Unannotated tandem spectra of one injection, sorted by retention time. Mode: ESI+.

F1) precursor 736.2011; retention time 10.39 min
**less abundant [15-50%]** 563.3747 409.2668 496.3268 380.2467 621.4199 467.8118 115.0755 233.1749 157.1030 438.7906 87.0450 554.3719 108.0860 409.7690 496.8300 186.1220 371.2419 331.2075 554.8771 99.0812 583.3951 612.4156 622.4160 680.4604 525.8549 313.1954
**abundant [above 50% of base peak]** 117.0906 438.2874 505.3339 175.1324 447.2924 389.2491 679.4601 157.1224 525.3505 467.3081

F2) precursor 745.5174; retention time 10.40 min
**low abundance [below 15%]** 525.3523 737.5023 621.4175 409.2667 679.4590 389.2520 186.1236 563.3789 505.3362 175.1346 380.2476 467.8120 438.7915 583.3903 351.2253 157.1222 496.8301 738.5016 409.7692 554.3707 525.8609 99.0805 157.1043 380.7471 331.2116 622.4191 115.0757 680.4578 371.2430 554.8801
**less abundant [15-50%]** 438.2856 467.3091 447.2913 117.0908 496.3298
**abundant [above 50% of base peak]** 745.5156

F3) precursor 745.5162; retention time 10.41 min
**low abundance [below 15%]** 467.3067 447.2938 679.4609 496.3319 505.3364 380.2477 438.7921 175.1328 186.1255 389.2522 554.3715 583.3942 621.4222 563.3748 680.4648 467.8145 157.1051 525.8568 496.8364 313.1999 554.8730 331.2097 351.2234 99.0802 409.7697 233.1752 583.8972 342.2222 215.1453 738.5054
**less abundant [15-50%]** 438.2888 737.5063 409.2677 525.3513 117.0917
**abundant [above 50% of base peak]** 745.5153

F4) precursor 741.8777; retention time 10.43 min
**less abundant [15-50%]** 467.8123 233.1744 496.8344 563.3766 554.3727 186.1249 157.1203 525.8513 554.8746 583.3944 438.7909 680.4642 583.8978 371.2389 157.1051 738.5048 351.2284 313.1999 380.7470 622.4265 115.0759
**abundant [above 50% of base peak]** 447.2949 467.3105 117.0910 496.3327 438.2884 737.5037 380.2478 679.4606 175.1332 389.2520 525.3542 409.2673 505.3329 409.7675 621.4169

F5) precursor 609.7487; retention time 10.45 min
**low abundance [below 15%]** 447.2938 249.0646 203.0932 505.3368 174.0726 563.3754 232.1150 389.2508 115.0757 438.2886 175.1348 117.0907 365.1447 445.2731 247.0484 209.0302 261.1348 561.3575 155.0771 496.3305 307.1041 331.2114 503.3210 467.8057 175.0720 204.0882 351.2230 380.7473 539.2728 313.1997 207.0179 496.8405 290.1565 371.2433
**abundant [above 50% of base peak]** 609.7493

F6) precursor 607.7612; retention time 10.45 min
**less abundant [15-50%]** 174.0710 409.2672 261.1377 380.2451 115.0762 175.0718 204.0925 155.0784 313.2019 175.1329 438.2913 467.3141 564.3731 249.0634 365.1443 496.3312 525.3478 467.8100 409.7692 506.3383 496.8322 307.1004 233.1099 503.3169
**abundant [above 50% of base peak]** 447.2919 203.0932 232.1158 505.3366 117.0926 389.2511 563.3758

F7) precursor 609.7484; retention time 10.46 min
**low abundance [below 15%]** 447.2952 563.3774 389.2517 232.1129 203.0930 155.0803 505.3326 249.0615 174.0720 117.0914 307.1066 438.2875 467.3107 247.0478 157.1228 261.1361 503.3188 380.2479 409.2649 525.3525 597.3181 448.2980 365.1454 313.2015 209.0300 175.0692 233.1101 371.2366 423.1848 445.2772 481.2314 506.3414 204.0916 233.1769 438.7891
**abundant [above 50% of base peak]** 609.7479

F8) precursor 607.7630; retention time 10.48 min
**less abundant [15-50%]** 380.2475 313.1968 467.3109 204.0923 233.1124 331.2099 175.0699 99.0797 175.1321 371.2410 365.1446 496.3386 448.2963 539.2686 115.0755 481.2284 525.3500 209.0317 506.3388 261.1336 438.7909
**abundant [above 50% of base peak]** 447.2924 505.3331 203.0929 174.0720 389.2480 563.3754 232.1125 155.0789 438.2876 117.0913 409.2674 249.0632

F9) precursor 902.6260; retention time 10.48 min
**low abundance [below 15%]** 621.4196 505.3340 563.3779 679.4600 737.5020 447.2939 117.0919 175.1328 186.1252 795.5454 389.2511 157.1221 99.0803 680.4609 853.5847 157.1048 233.1755 622.4232 115.0760 506.3365 738.5095 244.1674 215.1455 564.3807 331.2108 273.1872 796.5482 900.6472 448.2947 900.1491 302.2090 561.3593 503.3191 854.5895 313.1994
**abundant [above 50% of base peak]** 902.6268

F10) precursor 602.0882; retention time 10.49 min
**low abundance [below 15%]** 564.3783 429.2836
**less abundant [15-50%]** 505.3337 409.2672 175.1335 563.3752 467.3085 380.2464 409.7692 496.3284 371.2425 331.2084 313.1974 233.1743 525.3549 174.0705 496.8331 351.2256 445.2782 503.3200 467.8096 438.7918 448.2971 115.0758 186.1247 561.3613 157.1030 506.3373 99.0816 203.0927 157.1217 380.7443
**abundant [above 50% of base peak]** 447.2939 389.2509 117.0915 438.2881

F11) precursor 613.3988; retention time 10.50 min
**low abundance [below 15%]** 563.3734 505.3354 423.1861 365.1469 447.2930 597.3152 261.1344 247.0456 539.2751 481.2316 209.0302 611.0896 251.0602 305.0869 204.0915 367.1411 175.0704 389.2538 117.0906 99.0813 233.1132 599.3116 155.0785 211.0295 564.3826 347.1351 309.1022
**less abundant [15-50%]** 609.7476 174.0725 249.0626 610.7523 203.0944 307.1068 232.1138
**abundant [above 50% of base peak]** 610.0818 610.4173

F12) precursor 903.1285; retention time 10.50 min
**low abundance [below 15%]** 901.6200 563.3764 505.3338 447.2932 621.4189 679.4598 737.5032 117.0909 186.1240 175.1339 795.5442 389.2504 853.5842 99.0808 157.1217 233.1758 157.1053 680.4615 738.5090 622.4225 796.5458 331.2106 115.0756 215.1471 506.3413 564.3805 244.1650 854.5884 313.1986 448.2957 900.1494 900.6556 273.1882 302.2090 87.0442
**abundant [above 50% of base peak]** 903.1273

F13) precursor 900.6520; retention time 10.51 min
**less abundant [15-50%]** 115.0755 186.1237 157.1040 853.5882 99.0811 738.5106 564.3810 622.4214 680.4661 796.5476 215.1453 854.5878 291.2177 313.1989 273.1871 331.2126 87.0443 900.6485 506.3391 448.2987 619.4020 244.1664 445.2793 561.3610
**abundant [above 50% of base peak]** 175.1332 621.4169 117.0916 505.3344 679.4599 737.5003 447.2940 563.3770 795.5444 389.2518 233.1750 157.1224

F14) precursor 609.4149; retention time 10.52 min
**low abundance [below 15%]** 447.2953 174.0719 505.3356 563.3763 389.2508 203.0927 232.1145 249.0627 117.0912 380.2471 467.3074 209.0332 409.2672 247.0476 204.0920 438.2899 597.3112 155.0801 261.1341 307.1042 365.1483 539.2717 481.2306 313.1996 496.3324 331.2071 506.3380 251.0582 371.2419 564.3787 175.1333 423.1884 351.2236 99.0812 175.0719
**abundant [above 50% of base peak]** 609.4139

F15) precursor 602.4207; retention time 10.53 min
**less abundant [15-50%]** 380.2456 467.3093 563.3773 175.1329 331.2091 448.2982 371.2394 496.3299 174.0727 203.0935 115.0762 233.1745 438.7887 186.1236 525.3516 157.1024 313.1993 157.1234 351.2253 429.2823 390.2521 409.7696 99.0807 232.1142 467.8129 487.3242 365.1390 380.7508 545.3698 155.0809
**abundant [above 50% of base peak]** 447.2939 389.2517 505.3345 409.2670 117.0914 438.2916

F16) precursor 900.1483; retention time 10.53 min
**low abundance [below 15%]** 302.2102 561.3616 206.1409
**less abundant [15-50%]** 853.5872 115.0754 157.1051 99.0808 738.5072 680.4647 215.1464 622.4211 331.2102 564.3800 796.5516 506.3382 448.2993 313.2000 291.2175 244.1669 854.5915 87.0437 273.1872 900.1465
**abundant [above 50% of base peak]** 175.1330 117.0914 679.4600 621.4167 505.3358 447.2940 563.3776 737.5012 795.5452 389.2513 186.1245 233.1758 157.1221

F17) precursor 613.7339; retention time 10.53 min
**low abundance [below 15%]** 305.0898 389.2505 367.1439 207.0163 99.0815 251.0567 233.1126 425.1805 609.7452 564.3799 117.0908 611.0854 309.1023 191.0234 599.3123
**less abundant [15-50%]** 610.0831 610.7517 174.0731 249.0626 232.1148 203.0929 563.3749 365.1450 307.1044 209.0308 175.0706 423.1881 261.1360 447.2923 247.0493 539.2727 597.3132 481.2323 155.0788 505.3315
**abundant [above 50% of base peak]** 610.4191

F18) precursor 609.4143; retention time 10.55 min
**low abundance [below 15%]** 447.2930 389.2494 563.3779 174.0723 505.3351 203.0932 232.1140 249.0629 365.1450 409.2672 261.1363 371.2425 247.0478 117.0912 438.2905 307.1027 155.0801 204.0924 331.2083 380.2477 209.0319 423.1876 175.1338 467.3099 175.0706 539.2731 233.1130 506.3414 438.7905 496.3334 313.2004 481.2314 115.0764 448.2949 251.0597
**abundant [above 50% of base peak]** 609.4140

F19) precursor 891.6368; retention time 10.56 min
**low abundance [below 15%]** 564.3798 206.1414 854.5851 889.1177
**less abundant [15-50%]** 621.4176 389.2522 888.1052 737.5039 115.0754 563.3774 186.1246 99.0808 157.1054 795.5426 888.6033 108.0864 887.6048 622.4224 853.5955 738.5050 331.2104 680.4632 87.0445 215.1473 291.2168 796.5488 506.3344 448.2986 137.1072
**abundant [above 50% of base peak]** 117.0912 175.1336 447.2927 679.4603 157.1232 505.3353 233.1755

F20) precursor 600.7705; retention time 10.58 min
**low abundance [below 15%]** 564.3749
**less abundant [15-50%]** 380.2475 563.3781 467.3112 313.1996 409.7707 371.2417 331.2100 496.3339 390.2549 233.1767 525.3542 380.7491 429.2832 438.7899 506.3380 467.8096 448.2967 583.3930 554.3773 115.0747 157.1205 186.1244 157.1071 255.1534 99.0802 487.3273 468.3135 351.2227
**abundant [above 50% of base peak]** 389.2507 447.2943 409.2677 505.3375 117.0922 438.2885 175.1322

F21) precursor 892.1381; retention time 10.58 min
**low abundance [below 15%]** 854.5920 448.2983 619.4047 176.1381
**less abundant [15-50%]** 621.4176 505.3357 737.5045 186.1243 157.1218 389.2547 115.0762 99.0802 795.5410 157.1058 853.5867 108.0867 564.3784 680.4615 888.1105 738.5101 87.0447 888.6120 331.2119 215.1497 291.2185 137.1065 206.1403 371.2402 506.3358 313.1974
**abundant [above 50% of base peak]** 175.1327 117.0915 447.2922 233.1757 679.4597 563.3759

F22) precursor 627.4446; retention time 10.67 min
**less abundant [15-50%]** 261.1343 232.1156 445.2798 539.2684 155.0783 409.2725 467.3057 204.0911 561.3604 249.0638 380.2458 307.1052 175.1325 564.3804 186.1250 233.1128 409.7725 331.2080 387.2340 365.1463 233.1783 371.2402 481.2359 619.4052
**abundant [above 50% of base peak]** 505.3334 621.4189 447.2910 203.0950 624.0339 117.0915 174.0720 438.2890 563.3771 389.2476 115.0765

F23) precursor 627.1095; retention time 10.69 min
**less abundant [15-50%]** 155.0791 371.2423 249.0620 115.0744 175.1344 380.2464 622.4197 496.3263 438.7918 233.1151 186.1232 409.7676 445.2772 262.1338 331.2101 233.1762 503.3183 525.3448 204.0896 496.8362 157.1229 561.3622
**abundant [above 50% of base peak]** 624.0322 621.4185 505.3358 174.0725 447.2948 203.0944 232.1145 389.2516 117.0908 409.2662 563.3792 467.3070 438.2914 261.1368

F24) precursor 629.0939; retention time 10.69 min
**low abundance [below 15%]** 447.2937 563.3733 117.0909 505.3337 621.4174 389.2517 203.0920 174.0726 380.2482 175.1339 496.3312 409.2653 467.3091 232.1126 438.2877 155.0785 622.4207 175.0708 249.0636 261.1369 204.0916 115.0760 351.2265 445.2763 209.0309 503.3205 371.2379 233.1127 506.3392 247.0497 539.2715 99.0797 409.7664 307.1053 313.1980
**abundant [above 50% of base peak]** 629.0956

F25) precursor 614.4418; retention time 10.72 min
**low abundance [below 15%]** 291.2184 331.2094 503.3208 313.1983 561.3575 81.0327 445.2786 487.3297 448.2925 390.2526 387.2342 186.1239 506.3380 176.1351 234.1774 371.2372 215.1504 101.0956 203.0954 564.3801 215.1273
**less abundant [15-50%]** 157.1229 115.0753 87.0436 137.1070 233.1747 389.2508 563.3756 166.1287 99.0795 79.0651
**abundant [above 50% of base peak]** 108.0864 117.0912 175.1335 505.3348 447.2940

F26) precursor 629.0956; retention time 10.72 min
**low abundance [below 15%]** 621.4200 447.2915 389.2523 505.3339 117.0910 563.3776 174.0714 409.2691 496.3310 203.0931 467.3104 438.2899 261.1357 232.1148 233.1117 313.1999 175.1319 115.0757 365.1480 331.2086 307.1055 622.4207 157.1041 155.0793 175.0698 249.0610 380.2475 380.7483 448.2943 99.0809 467.8110 157.1203 496.8307 409.7700 273.1846
**abundant [above 50% of base peak]** 629.0970

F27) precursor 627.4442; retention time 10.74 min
**less abundant [15-50%]** 409.2691 155.0798 624.0331 204.0907 175.1331 261.1383 467.3095 371.2427 351.2233 186.1233 496.3304 115.0760 313.1988 99.0806 233.1744 506.3409 249.0645 467.8109 597.3111 409.7662 448.2964 525.3495 331.2119 175.0698 157.1241
**abundant [above 50% of base peak]** 447.2932 505.3347 389.2521 621.4183 203.0932 438.2870 174.0730 563.3769 232.1140 117.0902 380.2476

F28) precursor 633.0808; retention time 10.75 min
**low abundance [below 15%]** 251.0589 261.1345 309.1006 305.0891 262.1337 99.0816 539.2758 630.4314 233.1149 290.1565 211.0273 622.4253 629.1003 207.0175
**less abundant [15-50%]** 249.0623 174.0720 203.0931 621.4185 563.3784 630.1006 209.0318 505.3341 307.1050 247.0482 423.1890 232.1135 447.2909 365.1443 481.2314 175.0696 117.0909 389.2486 597.3117 155.0792
**abundant [above 50% of base peak]** 629.4298 629.7649

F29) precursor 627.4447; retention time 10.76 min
**less abundant [15-50%]** 174.0731 409.2675 467.3075 175.1333 249.0624 313.1991 261.1336 380.2446 496.3320 157.1049 331.2066 175.0709 155.0784 622.4210 157.1205 409.7690 624.0337 448.2977 99.0808 351.2267 506.3373 307.1019 525.3484 467.8125 564.3821 247.0467 204.0898
**abundant [above 50% of base peak]** 447.2923 563.3770 232.1138 621.4185 505.3369 389.2509 203.0927 117.0919 438.2916

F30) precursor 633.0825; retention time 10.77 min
**low abundance [below 15%]** 251.0604 117.0909 389.2532 305.0888 209.0326 204.0906 155.0773 233.1113 597.3184 207.0170 630.4307 622.4186 309.0947 289.0914 290.1555 183.0783
**less abundant [15-50%]** 630.0988 174.0726 232.1148 563.3777 249.0610 621.4167 203.0928 307.1038 261.1342 505.3385 481.2314 447.2951 247.0472 365.1473 423.1877 539.2722 629.0944 175.0706
**abundant [above 50% of base peak]** 629.7636 629.4310

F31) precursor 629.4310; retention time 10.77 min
**low abundance [below 15%]** 438.2896 409.2686 203.0933 174.0718 467.3102 496.3316 117.0911 249.0624 232.1135 331.2077 313.1997 622.4210 175.0709 155.0784 186.1243 380.2472 175.1324 525.3549 438.7906 204.0915 506.3368 467.8113 365.1440 448.2942 247.0472 564.3763 371.2404 390.2561 261.1366 351.2251
**less abundant [15-50%]** 447.2920 621.4166 389.2513 505.3344 563.3770
**abundant [above 50% of base peak]** 629.4311

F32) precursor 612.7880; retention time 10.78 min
**low abundance [below 15%]** 159.1385 506.3354 186.1242 564.3784 291.2162 445.2811 313.1982 81.0313 487.3252 371.2387 448.2989 195.1499 101.0965 215.1436 429.2819 215.1615 79.0662 255.1556 545.3654 81.0696 390.2583
**less abundant [15-50%]** 87.0452 447.2913 505.3344 389.2502 233.1758 563.3760 99.0811 115.0758 137.1078 166.1288 331.2076
**abundant [above 50% of base peak]** 117.0913 108.0866 175.1334 157.1227

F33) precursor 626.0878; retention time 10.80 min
**low abundance [below 15%]** 261.1338 331.2105 448.2946 155.0788 186.1261 438.7901 380.7488 564.3793 622.0312 467.8152 622.4214 506.3383 233.1739 371.2411 115.0748 204.0917 541.0081 249.0614
**less abundant [15-50%]** 447.2928 389.2519 563.3783 505.3366 117.0914 621.4185 624.0344 409.2654 203.0937 232.1150 313.1997 174.0718 438.2879 467.3085 380.2446 175.1336 496.3291
**abundant [above 50% of base peak]** 623.0328

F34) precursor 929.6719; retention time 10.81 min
**low abundance [below 15%]** 912.6318 371.2398 87.0446
**less abundant [15-50%]** 186.1239 115.0755 389.2516 99.0806 157.1033 680.4628 215.1463 738.5038 564.3779 911.6268 244.1660 331.2094 796.5508 622.4258 854.5895 273.1891 506.3375 291.2181 313.2000 929.6708 108.0870
**abundant [above 50% of base peak]** 117.0905 175.1327 679.4595 563.3752 233.1748 505.3320 621.4210 447.2907 795.5444 737.5009 853.5858 157.1227

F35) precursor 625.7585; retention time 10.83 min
**low abundance [below 15%]** 175.1324 438.2884 540.0063 232.1153 467.3116 622.4255 438.7926 496.3316 331.2096 409.7717 203.0941 525.3518 448.2991 564.3809 371.2425 186.1243 261.1348 157.1220 155.0791 351.2285 313.1994 204.0913 233.1743 380.7504
**less abundant [15-50%]** 447.2932 389.2517 505.3350 563.3762 621.4197 624.0356 380.2478 174.0728 117.0908 409.2668
**abundant [above 50% of base peak]** 623.0323 622.0290

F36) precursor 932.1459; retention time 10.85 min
**low abundance [below 15%]** 679.4642 621.4206 117.0918 737.5043 447.2953 505.3367 563.3754 186.1240 795.5432 175.1334 389.2518 157.1043 99.0809 796.5496 853.5817 929.6722 157.1234 911.6315 215.1440 244.1670 233.1753 680.4662 738.5034 371.2399 854.5850 912.6326 331.2103 622.4277 313.1994 448.2970 115.0759 564.3834 506.3412 273.1930 87.0442
**abundant [above 50% of base peak]** 932.1491

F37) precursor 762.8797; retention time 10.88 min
**less abundant [15-50%]** 233.1755 738.5060 438.7926 525.3503 467.8134 108.0852 157.1218 99.0815 554.3656 554.8759 186.1222 525.8525 622.4222 115.0759 380.7502 371.2363 583.8979 612.4171 215.1463 506.3351
**abundant [above 50% of base peak]** 117.0911 467.3107 438.2907 496.3308 679.4600 447.2946 409.2697 563.3757 389.2513 175.1319 621.4128 737.5056 380.2460 313.1973 505.3363 496.8313

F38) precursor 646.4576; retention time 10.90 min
**less abundant [15-50%]** 156.9902 621.4184 563.3746 447.2949 117.0922 389.2492 505.3353 233.9367 409.2701 133.9741 236.9469 496.3308 380.2480 445.2781 203.0926 175.1318 215.9273 467.3043 438.2891 256.9569 99.0798 233.1756 232.1140 157.1232 158.9856 117.9588 503.3159 387.2372 525.3527 238.9425 186.1253
**abundant [above 50% of base peak]** 231.9420 213.9304 337.1065 254.9584 115.9646

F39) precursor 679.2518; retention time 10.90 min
**low abundance [below 15%]** 338.1103 367.1473
**less abundant [15-50%]** 337.1053 366.1398
**abundant [above 50% of base peak]** 365.1363

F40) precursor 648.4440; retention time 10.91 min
**low abundance [below 15%]** 254.9570 213.9322 505.3357 156.9913 563.3775 389.2511 117.0910 621.4201 438.2908 409.2685 233.9366 236.9482 232.1144 175.1320 467.3139 115.9631 380.2471 525.3507 256.9539 174.0727 496.3296 371.2394 445.2769 215.9259 503.3195 249.0603 133.9753 99.0804 115.0758 351.2262 448.2960 564.3845
**less abundant [15-50%]** 337.1049 231.9427 447.2931
**abundant [above 50% of base peak]** 648.4433

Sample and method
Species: Homo sapiens
Mass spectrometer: maXis
Preparation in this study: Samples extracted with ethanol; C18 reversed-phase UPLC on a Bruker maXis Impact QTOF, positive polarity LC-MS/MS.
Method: C18 RP-UPLC maXis Impact positive mode
Material: oral cavity swab
Clinical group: healthy late preterm infant
Repository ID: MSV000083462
